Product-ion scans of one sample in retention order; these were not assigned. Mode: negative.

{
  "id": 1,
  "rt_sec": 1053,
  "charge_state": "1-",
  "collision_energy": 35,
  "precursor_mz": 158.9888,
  "mz_values": [59.014,60.017,61.018,133.833],
  "intensity_values": [100,3,4,2]
}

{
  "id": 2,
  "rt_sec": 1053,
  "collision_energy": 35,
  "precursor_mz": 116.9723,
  "mz_values": [59.013,73.029,99.020],
  "intensity_values": [100,36,25]
}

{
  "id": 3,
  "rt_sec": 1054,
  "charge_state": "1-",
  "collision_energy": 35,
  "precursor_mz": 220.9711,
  "mz_values": [59.013,85.928,91.887,137.067,166.983],
  "intensity_values": [100,31,32,30,34]
}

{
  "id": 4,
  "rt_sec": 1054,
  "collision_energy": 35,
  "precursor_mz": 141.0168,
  "mz_values": [59.014],
  "intensity_values": [100]
}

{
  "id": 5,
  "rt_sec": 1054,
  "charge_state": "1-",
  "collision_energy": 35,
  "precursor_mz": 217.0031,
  "mz_values": [59.014,75.972,174.172,174.992,217.003],
  "intensity_values": [100,5,5,31,5]
}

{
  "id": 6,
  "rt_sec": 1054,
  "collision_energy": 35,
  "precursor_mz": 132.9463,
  "mz_values": [59.014,65.535,67.190,75.714,79.481,83.569,92.566,130.998],
  "intensity_values": [100,15,15,15,16,15,19,16]
}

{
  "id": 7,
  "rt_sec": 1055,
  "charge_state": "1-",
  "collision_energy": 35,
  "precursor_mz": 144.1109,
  "mz_values": [60.017,61.988,109.846,141.885],
  "intensity_values": [65,100,54,55]
}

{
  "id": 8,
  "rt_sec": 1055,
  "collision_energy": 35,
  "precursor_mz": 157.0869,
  "mz_values": [59.014],
  "intensity_values": [100]
}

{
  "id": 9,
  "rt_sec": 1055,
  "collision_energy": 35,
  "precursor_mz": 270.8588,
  "mz_values": [50.064,62.913,133.117,247.733],
  "intensity_values": [93,99,100,97]
}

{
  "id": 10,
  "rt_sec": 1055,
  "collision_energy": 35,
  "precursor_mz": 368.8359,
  "mz_values": [87.988,116.904,122.059,132.946,165.875,167.038,205.820,234.280,297.071,315.261],
  "intensity_values": [81,73,78,100,84,87,88,83,76,80]
}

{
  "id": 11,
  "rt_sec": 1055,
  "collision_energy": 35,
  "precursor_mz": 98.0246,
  "mz_values": [73.070,78.959,86.890,91.950],
  "intensity_values": [83,100,90,84]
}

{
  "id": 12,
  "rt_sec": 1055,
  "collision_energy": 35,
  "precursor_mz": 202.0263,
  "mz_values": [51.944,55.001,59.014,65.925,73.068,82.060,91.897,112.890,150.000],
  "intensity_values": [17,17,100,14,15,15,15,16,17]
}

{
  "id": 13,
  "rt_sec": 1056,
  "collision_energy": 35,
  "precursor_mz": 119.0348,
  "mz_values": [59.014],
  "intensity_values": [100]
}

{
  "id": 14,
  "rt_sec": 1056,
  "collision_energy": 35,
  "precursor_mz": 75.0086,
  "mz_values": [50.833,57.479,57.638,64.891,67.296,69.470,72.490,75.008],
  "intensity_values": [32,30,38,30,30,34,35,100]
}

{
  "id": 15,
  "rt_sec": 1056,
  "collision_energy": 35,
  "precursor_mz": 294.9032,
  "mz_values": [59.014,118.854,134.826,137.827,138.105],
  "intensity_values": [100,11,9,11,9]
}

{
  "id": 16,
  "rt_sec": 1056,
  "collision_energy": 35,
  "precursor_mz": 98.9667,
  "mz_values": [57.055,57.071,57.954,59.013,60.993],
  "intensity_values": [38,36,33,70,100]
}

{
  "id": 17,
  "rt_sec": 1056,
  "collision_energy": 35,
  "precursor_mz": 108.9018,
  "mz_values": [59.973,62.465,71.025,76.203,85.994],
  "intensity_values": [82,93,100,96,95]
}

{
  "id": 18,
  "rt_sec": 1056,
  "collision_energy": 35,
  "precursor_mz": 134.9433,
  "mz_values": [53.412,54.364,59.013,66.572,74.769,80.222,110.994,127.456],
  "intensity_values": [41,41,100,41,39,44,46,43]
}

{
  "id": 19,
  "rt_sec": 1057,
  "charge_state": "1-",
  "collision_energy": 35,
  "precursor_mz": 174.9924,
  "mz_values": [57.400,59.014,64.163,64.610,74.551,80.484,80.663,85.846,98.938,129.434,137.418,141.475,147.844,149.296],
  "intensity_values": [12,100,13,11,13,15,12,12,13,12,15,13,12,13]
}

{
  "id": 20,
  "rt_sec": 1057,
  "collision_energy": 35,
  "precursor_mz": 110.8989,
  "mz_values": [51.274,86.186,90.443,97.666,105.659],
  "intensity_values": [98,92,100,97,100]
}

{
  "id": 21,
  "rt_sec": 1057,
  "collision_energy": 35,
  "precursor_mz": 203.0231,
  "mz_values": [59.014,59.015,76.959,143.107,185.992,191.046],
  "intensity_values": [100,24,22,24,21,22]
}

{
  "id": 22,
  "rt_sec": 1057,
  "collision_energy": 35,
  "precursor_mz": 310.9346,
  "mz_values": [51.968,59.013,129.136,149.983,241.959],
  "intensity_values": [26,100,26,29,33]
}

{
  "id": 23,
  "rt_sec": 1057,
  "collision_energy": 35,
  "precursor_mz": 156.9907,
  "mz_values": [59.014],
  "intensity_values": [100]
}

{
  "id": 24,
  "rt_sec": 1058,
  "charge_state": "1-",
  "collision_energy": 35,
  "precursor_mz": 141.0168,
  "mz_values": [59.014],
  "intensity_values": [100]
}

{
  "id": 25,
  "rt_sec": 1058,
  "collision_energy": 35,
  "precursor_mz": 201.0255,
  "mz_values": [59.014,81.100,146.146,148.919,161.162,174.097,198.933,201.026],
  "intensity_values": [100,3,4,4,3,4,4,3]
}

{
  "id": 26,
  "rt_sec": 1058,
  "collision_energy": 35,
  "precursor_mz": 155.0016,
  "mz_values": [59.014],
  "intensity_values": [100]
}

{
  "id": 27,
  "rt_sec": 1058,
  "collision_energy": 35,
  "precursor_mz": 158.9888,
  "mz_values": [59.014,61.018],
  "intensity_values": [100,5]
}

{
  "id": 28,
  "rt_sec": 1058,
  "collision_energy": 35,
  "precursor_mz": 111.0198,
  "mz_values": [69.885,81.945,108.979,111.019],
  "intensity_values": [31,30,38,100]
}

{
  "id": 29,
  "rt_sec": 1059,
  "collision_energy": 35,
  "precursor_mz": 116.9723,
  "mz_values": [59.013,77.356],
  "intensity_values": [100,27]
}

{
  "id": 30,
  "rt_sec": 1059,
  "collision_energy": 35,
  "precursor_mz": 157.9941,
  "mz_values": [59.014,60.017,91.980],
  "intensity_values": [100,27,2]
}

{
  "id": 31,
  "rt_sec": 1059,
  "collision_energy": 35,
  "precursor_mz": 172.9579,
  "mz_values": [75.008,97.955,154.947,168.123,169.200],
  "intensity_values": [37,29,100,36,32]
}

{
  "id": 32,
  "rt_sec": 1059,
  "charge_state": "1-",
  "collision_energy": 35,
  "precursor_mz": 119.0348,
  "mz_values": [59.014],
  "intensity_values": [100]
}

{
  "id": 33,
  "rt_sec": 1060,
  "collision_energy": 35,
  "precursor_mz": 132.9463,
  "mz_values": [51.000,55.903,59.014,119.036],
  "intensity_values": [17,15,100,17]
}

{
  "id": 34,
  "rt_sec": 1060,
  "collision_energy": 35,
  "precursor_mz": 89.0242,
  "mz_values": [64.964,66.984,72.084,89.024],
  "intensity_values": [40,46,60,100]
}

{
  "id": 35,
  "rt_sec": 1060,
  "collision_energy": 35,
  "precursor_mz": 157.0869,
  "mz_values": [59.014],
  "intensity_values": [100]
}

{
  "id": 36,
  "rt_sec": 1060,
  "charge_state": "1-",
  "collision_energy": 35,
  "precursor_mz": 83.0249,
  "mz_values": [53.318,65.642,75.928,83.025],
  "intensity_values": [55,55,69,100]
}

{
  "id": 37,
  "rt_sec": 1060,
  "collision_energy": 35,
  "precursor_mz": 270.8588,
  "mz_values": [59.014,109.927,158.196,179.850,251.303],
  "intensity_values": [100,96,86,81,96]
}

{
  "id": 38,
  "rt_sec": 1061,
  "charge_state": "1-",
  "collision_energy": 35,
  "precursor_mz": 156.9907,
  "mz_values": [59.014],
  "intensity_values": [100]
}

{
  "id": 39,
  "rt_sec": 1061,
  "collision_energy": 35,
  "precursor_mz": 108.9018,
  "mz_values": [57.528,60.332,63.978,67.030,68.502,77.069,84.230,87.763,94.827,96.361],
  "intensity_values": [79,79,81,100,73,75,79,75,73,71]
}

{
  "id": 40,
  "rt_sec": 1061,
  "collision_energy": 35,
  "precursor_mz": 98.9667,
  "mz_values": [55.909,55.955,59.013,60.993],
  "intensity_values": [36,35,85,100]
}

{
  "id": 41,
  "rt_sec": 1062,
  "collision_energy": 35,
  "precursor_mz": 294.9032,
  "mz_values": [51.008,59.013,67.089,114.925,133.992,291.365],
  "intensity_values": [11,100,11,11,11,12]
}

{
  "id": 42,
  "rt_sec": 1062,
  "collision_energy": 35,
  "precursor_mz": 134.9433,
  "mz_values": [59.013,86.117],
  "intensity_values": [100,41]
}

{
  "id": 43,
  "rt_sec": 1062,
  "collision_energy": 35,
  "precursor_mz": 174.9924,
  "mz_values": [51.480,52.366,53.395,54.677,58.181,59.014,60.050,68.220,83.520,84.824,103.431,107.136],
  "intensity_values": [16,15,16,15,15,100,19,16,17,18,17,18]
}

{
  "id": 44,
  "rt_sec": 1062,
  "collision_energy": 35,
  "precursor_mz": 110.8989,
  "mz_values": [53.839,57.501,77.744,95.594,98.339,103.494,104.219],
  "intensity_values": [100,91,93,98,87,93,82]
}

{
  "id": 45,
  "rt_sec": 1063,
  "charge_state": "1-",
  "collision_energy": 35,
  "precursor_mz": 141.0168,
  "mz_values": [59.014],
  "intensity_values": [100]
}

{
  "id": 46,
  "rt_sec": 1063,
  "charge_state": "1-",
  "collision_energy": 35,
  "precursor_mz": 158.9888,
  "mz_values": [59.014,60.017,61.018],
  "intensity_values": [100,2,5]
}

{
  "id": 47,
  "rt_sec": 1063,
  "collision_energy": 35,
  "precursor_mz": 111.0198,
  "mz_values": [70.897,76.655,109.062,111.019],
  "intensity_values": [56,52,53,100]
}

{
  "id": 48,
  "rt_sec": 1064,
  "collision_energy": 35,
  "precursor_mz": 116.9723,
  "mz_values": [59.013,73.029,78.986,111.949],
  "intensity_values": [84,100,36,44]
}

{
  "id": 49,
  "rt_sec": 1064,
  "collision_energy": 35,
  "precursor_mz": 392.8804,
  "mz_values": [53.018,59.014,59.015,85.116,141.016,169.219,344.888],
  "intensity_values": [19,100,19,19,25,19,20]
}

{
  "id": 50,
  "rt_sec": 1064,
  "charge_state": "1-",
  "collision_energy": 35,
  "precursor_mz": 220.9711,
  "mz_values": [58.832,58.890,59.013,62.160,62.189,64.790,64.844,98.469,112.311,116.808,172.388,173.555,190.920],
  "intensity_values": [46,43,100,41,49,40,45,43,37,42,47,81,44]
}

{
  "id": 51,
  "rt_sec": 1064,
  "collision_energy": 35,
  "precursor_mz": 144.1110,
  "mz_values": [60.886,61.988,73.046,104.071],
  "intensity_values": [55,100,52,65]
}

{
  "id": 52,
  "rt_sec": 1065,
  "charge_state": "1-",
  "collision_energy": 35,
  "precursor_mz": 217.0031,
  "mz_values": [59.014,112.070,174.992],
  "intensity_values": [100,5,29]
}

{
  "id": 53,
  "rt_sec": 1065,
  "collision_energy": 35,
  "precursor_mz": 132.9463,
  "mz_values": [59.014,62.280,71.013,79.494,79.691,115.003],
  "intensity_values": [100,21,29,16,18,17]
}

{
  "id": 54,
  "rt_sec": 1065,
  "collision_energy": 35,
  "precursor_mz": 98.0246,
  "mz_values": [54.767,60.993,61.932,64.140,69.273,71.308],
  "intensity_values": [100,95,92,93,90,100]
}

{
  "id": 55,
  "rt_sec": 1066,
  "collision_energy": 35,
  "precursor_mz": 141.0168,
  "mz_values": [59.014],
  "intensity_values": [100]
}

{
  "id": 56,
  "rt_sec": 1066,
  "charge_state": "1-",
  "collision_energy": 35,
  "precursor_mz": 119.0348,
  "mz_values": [59.014],
  "intensity_values": [100]
}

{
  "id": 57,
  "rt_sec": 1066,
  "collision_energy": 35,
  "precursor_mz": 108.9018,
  "mz_values": [58.052,63.373,65.244,69.657,89.489,91.935,104.543],
  "intensity_values": [77,68,81,82,98,100,87]
}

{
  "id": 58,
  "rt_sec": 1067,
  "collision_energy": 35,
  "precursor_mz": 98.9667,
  "mz_values": [57.975,59.013,60.993,85.101],
  "intensity_values": [25,34,100,25]
}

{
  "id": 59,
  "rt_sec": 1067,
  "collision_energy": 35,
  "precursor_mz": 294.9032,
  "mz_values": [51.036,58.056,59.014,141.016,164.982,203.223,273.016],
  "intensity_values": [14,11,100,13,12,12,11]
}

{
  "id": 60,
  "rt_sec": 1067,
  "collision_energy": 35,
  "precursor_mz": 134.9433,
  "mz_values": [59.013,69.035,99.925],
  "intensity_values": [60,64,100]
}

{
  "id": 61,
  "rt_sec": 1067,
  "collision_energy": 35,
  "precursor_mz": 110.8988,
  "mz_values": [55.658,60.709,62.265,68.469,85.543,89.021,90.092,93.596],
  "intensity_values": [81,88,81,80,100,97,73,87]
}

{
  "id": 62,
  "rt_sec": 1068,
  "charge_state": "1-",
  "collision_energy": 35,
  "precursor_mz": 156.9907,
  "mz_values": [59.014],
  "intensity_values": [100]
}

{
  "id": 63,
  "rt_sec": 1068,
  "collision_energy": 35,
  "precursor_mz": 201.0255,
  "mz_values": [59.014,85.909,126.062,140.020,168.051,201.025],
  "intensity_values": [100,5,4,5,4,7]
}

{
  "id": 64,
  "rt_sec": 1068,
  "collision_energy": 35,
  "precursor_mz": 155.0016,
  "mz_values": [59.014,76.970],
  "intensity_values": [100,2]
}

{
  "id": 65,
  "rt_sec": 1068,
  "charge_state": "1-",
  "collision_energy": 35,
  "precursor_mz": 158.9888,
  "mz_values": [59.014,60.017,61.018,147.928],
  "intensity_values": [100,3,4,2]
}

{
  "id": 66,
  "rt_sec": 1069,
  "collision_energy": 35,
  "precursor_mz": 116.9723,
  "mz_values": [58.051,59.013,60.044,71.050,73.029,99.017],
  "intensity_values": [33,100,28,29,51,29]
}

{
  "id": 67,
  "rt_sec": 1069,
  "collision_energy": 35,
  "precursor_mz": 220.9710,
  "mz_values": [57.986,59.013,166.983],
  "intensity_values": [44,100,57]
}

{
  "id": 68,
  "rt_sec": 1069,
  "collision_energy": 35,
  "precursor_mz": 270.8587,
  "mz_values": [53.864,59.014,81.325,84.294,96.388,114.202,150.004,173.542,199.199,205.679],
  "intensity_values": [56,86,54,59,75,66,78,100,57,64]
}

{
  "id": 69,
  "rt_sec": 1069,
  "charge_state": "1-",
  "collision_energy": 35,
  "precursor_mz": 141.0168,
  "mz_values": [59.014],
  "intensity_values": [100]
}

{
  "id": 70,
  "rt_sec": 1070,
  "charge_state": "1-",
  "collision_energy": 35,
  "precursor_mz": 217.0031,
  "mz_values": [54.438,55.161,59.014,68.177,68.319,70.712,75.828,78.171,78.211,80.581,82.217,173.544,174.992,217.003],
  "intensity_values": [6,5,100,5,5,6,6,5,5,5,5,10,27,8]
}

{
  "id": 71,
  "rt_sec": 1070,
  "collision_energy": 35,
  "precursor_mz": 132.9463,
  "mz_values": [51.067,59.013,72.956,75.937],
  "intensity_values": [19,100,19,18]
}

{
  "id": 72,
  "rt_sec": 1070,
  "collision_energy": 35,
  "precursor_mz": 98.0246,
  "mz_values": [53.040,63.016,83.933,93.002],
  "intensity_values": [91,91,93,100]
}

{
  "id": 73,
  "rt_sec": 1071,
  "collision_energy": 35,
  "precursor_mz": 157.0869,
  "mz_values": [59.014],
  "intensity_values": [100]
}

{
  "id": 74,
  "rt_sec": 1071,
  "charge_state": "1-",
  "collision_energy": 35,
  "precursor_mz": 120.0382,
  "mz_values": [59.014,60.017],
  "intensity_values": [100,13]
}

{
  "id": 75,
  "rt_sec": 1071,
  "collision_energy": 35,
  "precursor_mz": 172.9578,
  "mz_values": [51.076,92.034,111.948,154.947,164.177],
  "intensity_values": [37,41,37,100,39]
}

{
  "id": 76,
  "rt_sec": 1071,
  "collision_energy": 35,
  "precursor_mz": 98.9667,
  "mz_values": [55.897,59.013,60.993,63.414,65.717,69.320,69.785,94.779],
  "intensity_values": [33,59,100,28,32,30,32,32]
}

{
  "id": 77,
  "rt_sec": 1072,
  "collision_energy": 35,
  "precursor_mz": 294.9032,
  "mz_values": [59.014,62.990,90.050,172.034,206.971,219.857],
  "intensity_values": [100,11,10,12,11,10]
}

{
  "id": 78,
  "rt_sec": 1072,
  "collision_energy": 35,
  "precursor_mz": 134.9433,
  "mz_values": [59.013,64.888,99.925],
  "intensity_values": [100,43,47]
}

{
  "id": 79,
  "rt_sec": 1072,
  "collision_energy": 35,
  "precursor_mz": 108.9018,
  "mz_values": [57.915,100.035],
  "intensity_values": [100,85]
}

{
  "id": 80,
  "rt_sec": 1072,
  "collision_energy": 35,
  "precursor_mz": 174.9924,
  "mz_values": [59.014,95.125,132.982,146.905],
  "intensity_values": [100,17,22,18]
}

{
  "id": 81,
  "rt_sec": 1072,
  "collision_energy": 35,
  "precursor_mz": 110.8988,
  "mz_values": [66.653,67.018,75.928,94.806,95.554],
  "intensity_values": [100,84,95,80,84]
}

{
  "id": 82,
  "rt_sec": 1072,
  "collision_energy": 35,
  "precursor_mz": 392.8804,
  "mz_values": [59.014,77.929,90.890,117.976,238.888,247.088,247.750,313.103,337.284,351.992],
  "intensity_values": [100,21,27,23,23,21,20,21,23,21]
}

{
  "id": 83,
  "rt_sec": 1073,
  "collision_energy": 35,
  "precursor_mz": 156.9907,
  "mz_values": [59.014],
  "intensity_values": [100]
}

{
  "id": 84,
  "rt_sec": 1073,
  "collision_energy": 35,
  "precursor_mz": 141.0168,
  "mz_values": [59.014],
  "intensity_values": [100]
}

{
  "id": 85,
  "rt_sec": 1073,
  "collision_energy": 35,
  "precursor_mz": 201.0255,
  "mz_values": [59.014,62.966,68.952,73.082,75.875,81.938,83.933,86.890,157.035,201.025],
  "intensity_values": [100,4,4,5,4,3,3,3,4,8]
}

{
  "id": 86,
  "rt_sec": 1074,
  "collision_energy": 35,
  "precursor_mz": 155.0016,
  "mz_values": [59.014,76.970],
  "intensity_values": [100,2]
}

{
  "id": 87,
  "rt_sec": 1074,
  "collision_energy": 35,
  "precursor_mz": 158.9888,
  "mz_values": [59.014,60.017,61.018],
  "intensity_values": [100,3,4]
}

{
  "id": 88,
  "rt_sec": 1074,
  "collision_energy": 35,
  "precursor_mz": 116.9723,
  "mz_values": [53.861,59.013,62.863,63.297,70.571,73.029,76.134,77.715,99.672,99.925,104.324],
  "intensity_values": [42,100,41,44,40,87,43,40,45,47,40]
}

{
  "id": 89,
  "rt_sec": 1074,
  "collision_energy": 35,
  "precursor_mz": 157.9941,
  "mz_values": [59.014,60.017,120.880],
  "intensity_values": [100,30,2]
}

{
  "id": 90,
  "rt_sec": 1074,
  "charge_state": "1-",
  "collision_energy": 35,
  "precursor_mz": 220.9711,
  "mz_values": [59.013,70.000,97.013,118.885,166.983,205.124],
  "intensity_values": [100,37,45,36,63,46]
}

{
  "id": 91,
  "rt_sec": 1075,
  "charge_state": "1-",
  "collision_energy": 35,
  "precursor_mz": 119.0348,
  "mz_values": [59.014],
  "intensity_values": [100]
}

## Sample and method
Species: Vibrio cholerae
Instrument: Thermo Fusion Orbitrap
This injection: material: bacterial cells; method: hilic neg; strain: N16961 background; sample source: Bacterial origin; factor: mutanat
Title: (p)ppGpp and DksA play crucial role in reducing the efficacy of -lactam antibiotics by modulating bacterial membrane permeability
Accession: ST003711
